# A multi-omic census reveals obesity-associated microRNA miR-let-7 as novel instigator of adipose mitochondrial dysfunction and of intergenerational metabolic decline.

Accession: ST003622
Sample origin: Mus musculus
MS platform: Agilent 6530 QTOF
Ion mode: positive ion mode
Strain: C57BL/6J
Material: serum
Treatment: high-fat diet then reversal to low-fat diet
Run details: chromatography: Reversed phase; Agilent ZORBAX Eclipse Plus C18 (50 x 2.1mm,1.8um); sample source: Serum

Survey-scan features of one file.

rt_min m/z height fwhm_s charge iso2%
2.20 263.074 9.0e2 3 - -
2.20 132.193 1.2e3 4 - -
2.20 339.155 7.9e2 4 - -
2.20 128.068 7.9e2 10 - -
2.20 230.156 7.7e2 5 - -
2.21 164.074 3.5e3 3 - -
2.21 147.046 1.5e3 3 - -
2.21 174.958 1.1e3 4 - -
2.21 130.527 7.6e2 7 - -
2.22 147.109 8.4e2 8 - -
2.22 180.990 8.0e2 10 - -
2.22 140.963 7.6e2 5 - -
2.23 136.051 2.9e3 14 - -
2.23 144.062 1.1e3 2 - -
2.23 146.075 9.4e2 8 - -
2.23 441.296 8.6e2 5 - -
2.24 149.019 2.7e3 3 - -
2.24 98.984 1.5e3 27 - -
2.24 216.044 1.5e3 3 - -
2.24 241.026 7.7e2 2 - -
2.25 127.037 1.3e3 7 - -
2.25 216.047 1.1e3 2 - -
2.25 233.060 1.0e3 2 - -
2.25 223.987 1.0e3 2 - -
2.25 159.968 7.7e2 9 - -
2.25 189.005 7.0e2 4 - -
2.25 188.051 1.1e3 3 - -
2.25 109.076 9.9e2 14 - -
2.27 222.081 3.4e3 4 - -
2.27 159.062 9.4e2 4 - -
2.27 221.023 6.7e2 3 - -
2.28 181.988 1.0e3 8 - -
2.28 140.965 8.4e2 3 - -
2.29 85.028 7.7e2 16 - -
2.29 269.097 7.3e2 3 - -
2.30 156.045 1.6e3 3 - -
2.30 61.039 9.3e2 6 - -
2.30 263.079 8.6e2 4 - -
2.30 131.930 1.4e3 18 - -
2.30 129.058 1.0e3 3 - -
